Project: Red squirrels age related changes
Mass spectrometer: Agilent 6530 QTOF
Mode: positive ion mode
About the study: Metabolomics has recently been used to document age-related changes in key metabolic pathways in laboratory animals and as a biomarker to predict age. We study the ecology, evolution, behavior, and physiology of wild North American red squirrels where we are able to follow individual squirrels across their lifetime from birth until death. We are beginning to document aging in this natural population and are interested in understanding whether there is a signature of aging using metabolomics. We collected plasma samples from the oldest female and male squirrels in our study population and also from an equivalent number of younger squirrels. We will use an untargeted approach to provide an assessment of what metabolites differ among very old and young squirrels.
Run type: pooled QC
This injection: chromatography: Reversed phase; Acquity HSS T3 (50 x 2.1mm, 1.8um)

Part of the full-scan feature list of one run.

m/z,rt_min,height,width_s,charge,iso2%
462.779,0.59,2.7e3,2,-,-
266.850,0.60,8.5e3,2,-,-
392.795,0.60,7.6e3,2,-,-
390.799,0.60,6.5e3,2,-,-
450.754,0.60,5.6e3,2,-,-
394.793,0.60,4.2e3,2,-,-
568.667,0.60,3.8e3,2,-,-
189.160,0.60,3.6e3,3,-,-
452.751,0.60,3.6e3,2,-,-
578.696,0.60,3.3e3,2,-,-
694.619,0.60,2.4e3,2,-,-
112.896,0.60,2.3e3,3,-,-
324.808,0.60,5.5e3,2,-,-
322.811,0.60,4.3e3,2,-,-
440.726,0.60,4.2e3,2,-,-
380.769,0.60,3.9e3,2,-,-
846.584,0.62,4.1e3,2,-,-
784.437,0.62,4.0e3,2,-,-
780.443,0.62,3.8e3,2,-,-
844.586,0.62,3.5e3,2,-,-
670.706,0.62,3.5e3,2,-,-
904.542,0.62,3.0e3,3,-,-
612.749,0.62,2.6e3,2,-,-
786.628,0.62,2.6e3,2,-,-
842.592,0.62,2.5e3,3,-,-
668.709,0.63,3.0e3,4,-,-
83.003,0.64,6.6e3,3,-,-
168.041,0.64,4.9e3,2,-,-
261.993,0.64,4.6e3,3,-,-
316.091,0.64,4.2e3,3,-,-
59.056,0.64,3.6e3,3,-,-
322.946,0.64,2.7e3,3,-,-
241.080,0.65,8.9e3,2,-,-
114.046,0.65,5.9e3,3,-,-
175.036,0.65,4.1e3,3,-,-
163.039,0.65,3.0e3,3,-,-
183.062,0.65,2.6e3,2,-,-
58.048,0.65,2.3e3,3,-,-
318.045,0.65,1.1e4,2,-,-
150.054,0.65,1.1e4,3,-,-
320.207,0.65,9.7e3,2,-,-
145.028,0.65,5.7e3,3,-,-
127.020,0.65,3.8e3,3,-,-
90.036,0.66,1.1e4,3,-,-
254.051,0.66,9.8e3,2,-,-
129.044,0.66,7.2e3,3,-,-
176.020,0.66,4.3e3,3,-,-
172.036,0.66,3.5e3,3,-,-
178.047,0.67,3.0e3,3,-,-
370.054,0.67,2.7e3,4,-,-
366.088,0.68,1.4e4,2,-,-
427.076,0.68,1.2e4,2,1,-
423.045,0.68,1.1e4,2,1,-
449.059,0.68,8.0e3,2,-,-
527.142,0.68,7.8e3,2,-,-
471.043,0.68,4.3e3,2,-,-
143.095,0.68,4.2e3,2,-,-
689.199,0.68,3.4e3,3,-,-
277.094,0.68,2.8e3,3,-,-
132.981,0.71,1.1e4,3,-,-
229.146,0.71,4.1e3,3,-,-
76.035,0.71,3.6e3,3,-,-
134.075,0.71,3.2e3,4,-,-
74.019,0.71,2.4e3,3,-,-
193.148,0.72,1.4e4,3,-,-
190.985,0.72,1.4e4,3,-,-
254.102,0.72,5.9e3,3,-,-
76.071,0.72,5.4e3,4,-,-
65.002,0.72,3.5e3,4,-,-
212.968,0.72,2.8e3,3,-,-
73.025,0.73,3.2e3,4,-,-
178.116,0.73,3.1e3,4,-,-
258.977,0.74,8.6e3,4,-,-
316.936,0.74,4.1e3,4,-,-
90.052,0.74,3.1e3,6,-,-
129.016,0.75,1.4e4,4,-,-
472.988,0.75,9.1e3,2,-,-
175.111,0.75,8.2e3,5,-,-
665.015,0.75,6.5e3,3,1,-
147.026,0.75,6.4e3,4,-,-
417.058,0.75,5.7e3,4,1,-
235.161,0.75,5.2e3,5,-,-
252.968,0.75,5.2e3,3,-,-
686.996,0.75,5.2e3,3,1,-
643.031,0.75,4.7e3,2,1,-
923.008,0.75,4.2e3,5,-,-
156.068,0.75,3.6e3,7,-,-
901.005,0.75,3.3e3,2,-,-
407.038,0.75,2.8e3,4,1,-
708.979,0.75,2.8e3,3,-,-
114.062,0.75,2.6e3,5,-,-
879.026,0.75,2.5e3,2,-,-
494.968,0.75,2.4e3,3,-,-
373.013,0.75,2.4e3,4,-,-
310.111,0.75,2.3e3,4,-,-
175.020,0.75,7.4e3,2,-,-
230.988,0.75,7.0e3,4,-,-
157.010,0.75,5.9e3,8,-,-
176.103,0.75,5.5e3,5,-,-
252.971,0.75,4.5e3,5,-,-
